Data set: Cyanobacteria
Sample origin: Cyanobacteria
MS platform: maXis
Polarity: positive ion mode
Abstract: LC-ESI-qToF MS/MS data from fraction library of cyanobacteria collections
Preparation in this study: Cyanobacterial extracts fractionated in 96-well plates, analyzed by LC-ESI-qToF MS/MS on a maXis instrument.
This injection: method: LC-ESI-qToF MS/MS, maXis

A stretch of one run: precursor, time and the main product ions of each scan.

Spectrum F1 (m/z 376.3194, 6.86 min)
m/z (Th) | abundance
120.9942 | 6
133.0858 | 6
154.0743 | 6
171.0402 | 6
172.1138 | 17
195.1221 | 19
197.0644 | 6
205.1620 | 6
233.1690 | 6
311.2062 | 6
314.1343 | 7
356.6615 | 6
374.2642 | 6
376.3167 | 100

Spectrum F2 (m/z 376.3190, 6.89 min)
m/z (Th) | abundance
107.0029 | 4
122.0935 | 4
166.9829 | 4
177.1148 | 6
187.0744 | 4
195.1211 | 27
262.1921 | 5
277.0122 | 4
290.9098 | 4
304.6992 | 4
309.1891 | 4
313.1683 | 4
365.3969 | 4
376.3166 | 100

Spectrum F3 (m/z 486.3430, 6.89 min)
m/z (Th) | abundance
132.9376 | 9
159.1076 | 8
177.1270 | 8
193.1280 | 8
212.0582 | 9
233.1896 | 16
260.1314 | 9
269.3378 | 8
277.2090 | 14
335.2881 | 8
357.1936 | 14
371.1759 | 8
469.3078 | 9
486.3402 | 100

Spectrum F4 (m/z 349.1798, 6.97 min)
m/z (Th) | abundance
127.1503 | 14
144.0954 | 9
151.0963 | 92
175.1518 | 8
183.2084 | 9
215.1100 | 9
227.2359 | 9
236.0658 | 8
241.0984 | 8
249.0622 | 9
255.1741 | 9
333.2999 | 100
334.3056 | 30
349.1807 | 25

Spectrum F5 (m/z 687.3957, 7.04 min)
m/z (Th) | abundance
151.0627 | 7
355.2800 | 100
356.2834 | 24
412.3080 | 7
421.1940 | 11
489.5692 | 8
496.6540 | 7
628.3696 | 7
677.8365 | 6
684.1262 | 7
684.4254 | 9
685.2980 | 8
685.4055 | 9
687.3929 | 7

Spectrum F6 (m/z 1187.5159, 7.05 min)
m/z (Th) | abundance
223.0482 | 9
233.0565 | 10
281.0984 | 10
365.1460 | 9
371.7130 | 9
496.1884 | 9
643.2701 | 14
695.3857 | 10
729.2723 | 9
783.4672 | 8
825.3317 | 9
911.3902 | 10
1185.5808 | 11
1187.5132 | 100

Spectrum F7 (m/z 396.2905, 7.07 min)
m/z (Th) | abundance
121.0645 | 100
138.0576 | 34
138.0886 | 53
139.9889 | 37
146.1088 | 34
195.1231 | 48
206.1180 | 36
212.1711 | 34
247.1428 | 36
255.1510 | 33
313.1543 | 33
325.2152 | 33
377.3265 | 40
393.2142 | 33

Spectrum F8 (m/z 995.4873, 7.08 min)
m/z (Th) | abundance
165.0880 | 2
195.1165 | 2
209.1209 | 2
220.9401 | 2
275.1244 | 2
355.2874 | 3
519.2616 | 2
593.3206 | 2
638.3585 | 3
991.5420 | 3
992.5560 | 3
993.4553 | 3
993.5352 | 4
995.4839 | 100

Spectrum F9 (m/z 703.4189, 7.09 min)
m/z (Th) | abundance
167.1118 | 9
183.0647 | 9
313.2687 | 20
355.2832 | 100
356.2870 | 21
376.3188 | 21
386.2055 | 15
387.2191 | 11
389.2633 | 14
437.6837 | 10
472.0959 | 11
685.5024 | 9
701.4165 | 17
703.4149 | 31

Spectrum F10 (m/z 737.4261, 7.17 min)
m/z (Th) | abundance
109.0987 | 8
269.1072 | 8
289.0981 | 7
357.2065 | 10
376.3169 | 32
377.3192 | 11
385.2314 | 11
387.2333 | 8
389.2702 | 9
425.1923 | 12
649.3381 | 12
734.4706 | 9
735.4023 | 11
737.4216 | 100

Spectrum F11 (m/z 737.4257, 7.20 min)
m/z (Th) | abundance
277.0753 | 7
315.1177 | 10
372.2805 | 8
376.3227 | 7
392.3118 | 7
399.1740 | 11
403.2085 | 10
415.1654 | 6
637.3242 | 6
649.3399 | 12
733.3718 | 6
734.4469 | 9
735.4289 | 12
737.4213 | 100

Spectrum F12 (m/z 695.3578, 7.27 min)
m/z (Th) | abundance
263.1449 | 10
277.2112 | 8
341.1998 | 8
355.2816 | 19
375.1824 | 8
377.3135 | 8
383.2362 | 10
392.3102 | 14
421.2391 | 10
679.3895 | 9
692.4655 | 8
693.3771 | 10
693.4315 | 15
695.3523 | 100

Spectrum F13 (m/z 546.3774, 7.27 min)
m/z (Th) | abundance
133.0800 | 11
220.1447 | 13
262.1288 | 11
337.0325 | 11
338.1406 | 14
354.2036 | 11
364.1996 | 13
410.2940 | 10
451.2190 | 10
487.2074 | 11
493.2225 | 12
515.3543 | 11
538.8262 | 12
546.3763 | 100

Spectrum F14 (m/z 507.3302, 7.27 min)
m/z (Th) | abundance
137.0582 | 16
142.0618 | 9
223.0602 | 10
232.0937 | 10
239.0130 | 10
252.1429 | 9
267.1174 | 10
276.1550 | 9
325.2619 | 8
404.2090 | 10
447.3925 | 9
483.0909 | 9
505.3110 | 16
507.3254 | 100

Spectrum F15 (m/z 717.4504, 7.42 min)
m/z (Th) | abundance
210.1829 | 11
228.1905 | 12
262.1761 | 20
335.2148 | 15
335.2948 | 20
348.2827 | 13
349.2000 | 24
352.3199 | 39
385.1934 | 15
392.3163 | 34
393.3136 | 15
405.2267 | 10
715.4294 | 11
717.4540 | 100

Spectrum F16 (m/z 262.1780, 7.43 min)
m/z (Th) | abundance
117.0729 | 5
146.9765 | 5
149.0565 | 5
149.1321 | 5
157.0285 | 5
203.0467 | 6
207.1427 | 5
218.1181 | 6
219.1157 | 5
222.1578 | 5
237.1003 | 5
248.0954 | 6
260.0742 | 5
262.1772 | 100

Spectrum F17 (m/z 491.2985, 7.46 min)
m/z (Th) | abundance
111.0408 | 4
155.0742 | 5
184.0641 | 5
193.0840 | 5
227.0885 | 5
255.1415 | 4
262.1723 | 6
337.1097 | 4
362.1822 | 4
458.2679 | 5
460.2400 | 4
469.7290 | 4
489.3126 | 5
491.2970 | 100

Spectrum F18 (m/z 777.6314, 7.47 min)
m/z (Th) | abundance
214.1812 | 13
242.2112 | 25
262.1770 | 23
263.1851 | 10
374.3014 | 15
392.3125 | 72
393.3149 | 28
394.3198 | 7
404.2935 | 7
405.2600 | 8
406.3331 | 10
408.3061 | 100
409.3097 | 19
775.4674 | 9

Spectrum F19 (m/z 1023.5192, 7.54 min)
m/z (Th) | abundance
183.1160 | 9
193.1172 | 10
197.0619 | 9
225.0566 | 11
242.0879 | 9
297.1524 | 10
311.2979 | 10
332.2126 | 10
335.2997 | 12
374.3082 | 16
375.2935 | 11
522.3049 | 10
674.4119 | 10
1023.5151 | 100

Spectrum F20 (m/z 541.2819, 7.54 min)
m/z (Th) | abundance
219.0321 | 8
233.1869 | 7
255.1324 | 6
319.6619 | 6
337.1682 | 7
431.2736 | 10
449.2851 | 24
450.2885 | 6
498.4974 | 7
498.9863 | 7
539.3307 | 8
539.3704 | 8
539.4533 | 6
541.2831 | 100

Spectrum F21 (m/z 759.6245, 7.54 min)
m/z (Th) | abundance
154.9999 | 9
159.1104 | 9
217.1198 | 9
243.1110 | 10
270.2428 | 16
301.0385 | 16
321.1689 | 9
374.3019 | 100
375.3089 | 39
408.3058 | 25
409.3130 | 27
629.3291 | 9
757.4207 | 9
757.5583 | 11

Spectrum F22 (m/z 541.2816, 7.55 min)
m/z (Th) | abundance
203.0350 | 3
209.0976 | 3
220.0886 | 3
228.1481 | 4
323.1921 | 4
374.2990 | 6
383.1777 | 3
401.6878 | 3
431.2720 | 4
449.2812 | 12
450.2867 | 6
476.2732 | 3
539.3210 | 5
541.2775 | 100

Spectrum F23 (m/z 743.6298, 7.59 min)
m/z (Th) | abundance
249.1775 | 4
294.1880 | 4
315.1451 | 4
357.2177 | 4
374.3017 | 100
375.1606 | 4
375.3029 | 29
376.3097 | 14
390.2763 | 6
391.2717 | 5
392.3131 | 9
393.2991 | 6
441.4050 | 4
741.4531 | 5

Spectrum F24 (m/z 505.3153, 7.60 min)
m/z (Th) | abundance
185.0572 | 8
219.1766 | 7
247.1271 | 8
253.2026 | 7
291.2032 | 8
374.3192 | 8
421.2277 | 7
457.3018 | 7
470.7295 | 8
485.9822 | 8
503.2706 | 11
503.3251 | 16
503.3614 | 10
505.3119 | 100

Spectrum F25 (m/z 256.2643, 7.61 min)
m/z (Th) | abundance
66.9276 | 4
127.1076 | 4
131.0906 | 6
147.1161 | 5
149.1303 | 4
155.1558 | 5
173.1314 | 5
174.1516 | 5
187.1506 | 6
200.1046 | 5
201.1280 | 5
207.1794 | 4
254.1346 | 5
256.2619 | 100

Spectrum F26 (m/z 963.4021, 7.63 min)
m/z (Th) | abundance
121.1015 | 7
197.1537 | 7
229.0870 | 7
257.0760 | 7
273.1483 | 6
341.2658 | 7
372.1543 | 6
374.2961 | 6
420.2427 | 7
492.1929 | 6
609.4219 | 10
782.9378 | 7
846.0793 | 6
963.3967 | 100

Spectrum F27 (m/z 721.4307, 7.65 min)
m/z (Th) | abundance
187.1099 | 12
329.2333 | 13
358.2080 | 16
374.3003 | 100
375.2999 | 35
401.0819 | 12
466.2753 | 12
466.5633 | 13
560.1467 | 12
633.3318 | 22
717.4503 | 18
718.4510 | 15
719.4196 | 47
721.4219 | 48

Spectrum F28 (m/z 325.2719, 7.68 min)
m/z (Th) | abundance
129.0788 | 7
176.0851 | 7
176.1485 | 9
193.0894 | 8
254.1283 | 9
259.2112 | 8
285.2720 | 8
295.1143 | 8
303.2906 | 7
303.9738 | 8
323.1478 | 7
323.1871 | 7
323.2353 | 8
325.2708 | 100

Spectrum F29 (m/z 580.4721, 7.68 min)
m/z (Th) | abundance
187.0800 | 11
208.1692 | 10
255.1385 | 10
278.2441 | 41
324.2624 | 9
325.2115 | 54
325.2712 | 100
326.2159 | 17
326.2736 | 25
331.1938 | 12
343.2242 | 11
353.3092 | 11
462.3129 | 10
577.3985 | 16

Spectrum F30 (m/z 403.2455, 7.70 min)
m/z (Th) | abundance
116.9629 | 5
219.1979 | 5
270.9671 | 6
271.0097 | 6
314.1731 | 6
325.2112 | 19
325.2721 | 13
326.2717 | 10
327.2716 | 8
343.2337 | 8
362.2386 | 6
381.7416 | 6
401.2950 | 6
403.2436 | 100
